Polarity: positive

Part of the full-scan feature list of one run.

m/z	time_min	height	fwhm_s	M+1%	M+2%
231.904	0.08	6.8e3	15	-	-
126.987	0.08	4.7e3	3	-	-
290.944	0.09	9.9e3	3	-	-
129.977	0.11	4.6e3	2	-	-
274.961	0.11	4.6e3	11	-	-
236.995	0.12	5.1e3	3	-	-
273.951	0.14	1.6e4	4	-	-
279.092	0.14	8.4e3	4	-	-
126.990	0.15	5.2e3	3	-	-
237.071	0.15	5.0e3	2	-	-
218.971	0.21	5.2e3	10	-	-
237.071	0.21	5.4e3	3	-	-
218.974	0.23	5.1e3	3	-	-
165.046	0.23	8.3e3	3	-	-
220.023	0.23	7.9e3	3	-	-
165.043	0.24	8.9e3	7	-	-
220.166	0.24	5.5e3	4	-	-
129.976	0.24	5.2e3	3	-	-
290.941	0.25	1.0e4	14	-	-
272.929	0.25	6.2e3	5	-	-
202.010	0.26	4.7e3	15	-	-
295.117	0.26	2.3e4	3	12	65
322.137	0.26	4.6e3	2	-	-
232.924	0.27	7.7e3	6	-	-
301.110	0.27	5.2e3	2	-	-
185.020	0.27	6.7e3	2	-	-
230.886	0.29	4.7e3	7	-	-
146.163	0.29	3.6e4	2	8	-
199.607	0.30	1.9e4	2	20	-
305.145	0.30	1.3e4	3	-	-
259.140	0.30	9.5e3	2	-	-
187.054	0.30	3.3e4	2	19	15
178.119	0.30	1.3e4	2	25	-
126.995	0.30	1.2e4	2	-	-
145.006	0.30	9.1e3	2	-	-
168.022	0.30	8.1e3	2	-	-
186.032	0.30	5.5e3	2	-	-
282.064	0.30	5.3e3	2	-	-
301.033	0.31	3.2e4	1	-	-
245.231	0.31	2.8e4	3	-	-
169.042	0.31	2.6e4	1	19	-
255.938	0.31	2.5e4	3	-	-
146.027	0.31	2.2e4	2	-	-
182.960	0.31	1.9e4	1	-	-
216.947	0.31	1.6e4	2	-	-
200.971	0.31	1.4e4	1	-	-
244.162	0.31	1.3e4	2	-	-
258.982	0.31	1.3e4	1	-	-
323.089	0.31	1.2e4	2	35	-
171.098	0.31	1.1e4	2	19	-
168.562	0.31	9.4e3	2	-	-
341.099	0.31	9.2e3	2	-	-
186.632	0.31	8.8e3	2	-	-
226.985	0.31	8.7e3	1	-	-
195.990	0.31	8.2e3	1	-	-
73.529	0.31	7.7e3	2	-	-
159.561	0.31	7.4e3	2	-	-
275.984	0.31	6.7e3	2	-	-
239.028	0.31	6.3e3	1	-	-
83.012	0.31	5.9e3	2	-	-
161.088	0.31	4.6e3	2	-	-
204.131	0.31	1.6e4	1	-	-
372.257	0.31	8.7e3	2	23	-
299.039	0.32	1.7e4	1	-	-
262.140	0.32	5.6e3	2	-	-
169.092	0.32	2.0e4	1	-	-
421.129	0.32	1.1e4	1	-	-
443.124	0.33	3.1e4	1	-	-
546.988	0.33	2.9e4	1	-	-
459.096	0.33	1.7e4	1	-	-
291.010	0.33	1.5e4	1	-	-
456.843	0.33	1.5e4	1	-	-
209.045	0.33	1.3e4	1	-	-
424.894	0.33	1.1e4	1	-	-
322.864	0.33	1.0e4	1	-	-
178.057	0.33	9.5e3	2	-	-
472.816	0.33	6.9e3	1	-	-
189.157	0.33	6.8e3	1	-	-
372.880	0.33	6.7e3	1	-	-
644.832	0.33	6.6e3	1	-	-
592.979	0.33	6.3e3	1	-	-
305.891	0.33	4.7e3	2	-	-
530.849	0.33	3.7e4	1	-	-
426.820	0.33	3.6e4	1	-	-
374.971	0.33	3.3e4	1	-	-
562.794	0.33	3.1e4	1	-	-
276.868	0.33	3.0e4	1	-	-
630.784	0.33	3.0e4	1	-	-
682.798	0.33	2.8e4	1	-	-
598.836	0.33	2.7e4	1	-	-
342.860	0.33	2.7e4	1	-	-
200.038	0.33	2.4e4	1	-	-
158.960	0.33	2.2e4	2	-	-
750.784	0.33	2.2e4	1	-	-
260.895	0.33	2.1e4	1	-	-
326.883	0.33	2.1e4	1	-	-
106.947	0.33	1.8e4	1	-	-
514.876	0.33	1.5e4	1	-	-
734.813	0.33	1.5e4	1	-	-
818.776	0.33	1.4e4	1	-	-
464.861	0.33	1.3e4	1	-	-
646.922	0.33	1.3e4	1	-	-
351.986	0.33	1.1e4	1	-	-
548.821	0.33	8.9e3	1	-	-
188.173	0.33	7.1e3	2	-	-
596.909	0.33	4.8e3	1	-	-
197.098	0.34	1.3e4	2	-	-
179.086	0.34	9.3e3	2	-	-
233.984	0.34	6.1e3	1	-	-
213.072	0.34	1.9e4	2	-	-
212.847	0.34	1.1e4	1	-	-
196.874	0.35	2.0e4	2	-	-
180.900	0.35	1.7e4	1	-	-
157.105	0.35	7.0e3	1	-	-
158.089	0.35	3.6e4	1	-	-
221.017	0.35	1.8e4	2	-	-
169.983	0.35	1.5e4	1	-	-
353.051	0.35	1.2e4	1	-	-
169.055	0.35	1.1e4	1	-	-
162.952	0.35	1.1e4	2	-	-
185.957	0.35	1.0e4	2	-	-
348.960	0.35	9.5e3	2	-	-
151.043	0.35	9.3e3	1	-	-
290.144	0.35	8.7e3	1	-	-
189.131	0.35	8.1e3	1	-	-
137.068	0.35	7.9e3	2	-	-
333.174	0.35	7.7e3	2	-	-
192.021	0.35	5.3e3	1	-	-
124.997	0.36	1.6e4	1	-	-
320.972	0.36	1.2e4	2	-	-
316.992	0.36	1.1e4	9	-	-
301.183	0.36	1.1e4	1	-	-
238.042	0.36	1.0e4	2	-	-
441.175	0.36	1.0e4	1	-	-
304.998	0.36	1.0e4	2	-	-
304.159	0.36	8.8e3	2	-	-
326.013	0.36	8.5e3	1	-	-
400.050	0.36	7.3e3	2	-	-
341.982	0.36	5.8e3	2	-	-
416.023	0.36	4.8e3	3	-	-
394.030	0.36	4.6e3	2	-	-
533.076	0.36	4.5e3	2	-	-
391.192	0.36	4.5e3	2	-	-
489.113	0.36	3.7e4	2	15	-
84.041	0.36	2.5e4	2	-	-
511.094	0.36	2.1e4	2	-	-
298.991	0.36	1.6e4	2	-	-
241.026	0.36	1.1e4	2	-	-
126.018	0.36	9.0e3	1	-	-
102.052	0.36	8.3e3	1	-	-
235.018	0.36	7.8e3	1	-	-
315.199	0.36	6.4e3	2	-	-
336.943	0.36	5.1e3	3	-	-
549.048	0.36	4.9e3	2	-	-
324.049	0.37	6.8e3	2	-	-
80.970	0.37	5.1e3	2	-	-
129.063	0.37	3.0e4	2	-	-
214.087	0.37	2.9e4	2	-	-
114.063	0.37	2.7e4	2	-	-
354.072	0.37	6.2e3	3	-	-
154.054	0.37	4.5e3	1	-	-
132.342	0.38	3.0e4	1	-	-
292.102	0.38	2.2e4	3	12	-
487.030	0.38	1.8e4	2	-	-
527.158	0.38	1.3e4	2	21	-
171.146	0.38	9.0e3	1	-	-
310.112	0.38	8.9e3	2	-	-
136.045	0.38	8.3e3	1	-	-
543.132	0.38	7.4e3	2	28	-
503.006	0.38	7.3e3	2	-	-
257.230	0.38	6.8e3	2	-	-
354.077	0.38	6.6e3	2	-	-
509.010	0.38	5.6e3	1	-	-
563.015	0.38	5.6e3	2	-	-
352.056	0.38	4.7e3	3	-	-
227.220	0.38	4.7e3	2	-	-
298.050	0.38	2.8e4	2	-	-
244.078	0.38	1.4e4	2	-	-
308.090	0.38	1.1e4	2	-	-
427.306	0.38	1.0e4	1	-	-
471.054	0.38	8.9e3	3	-	-
102.088	0.38	8.5e3	1	-	-
264.115	0.38	7.2e3	3	-	-
138.051	0.38	6.3e3	2	-	-
247.038	0.39	3.5e4	3	-	-
517.262	0.39	3.4e4	2	24	-
348.068	0.39	3.2e4	3	12	-
689.210	0.39	1.9e4	2	32	-
851.266	0.39	1.6e4	2	30	-
363.183	0.39	1.6e4	2	-	-
329.191	0.39	1.4e4	2	15	26
705.186	0.39	1.3e4	2	-	-
461.268	0.39	1.3e4	1	24	-
228.975	0.39	1.0e4	3	-	-
360.223	0.39	9.1e3	1	-	-
373.218	0.39	8.8e3	1	-	-
343.204	0.39	8.7e3	2	-	-
369.249	0.39	7.3e3	2	-	-
317.192	0.39	5.7e3	3	-	-
522.072	0.39	5.3e3	2	-	-
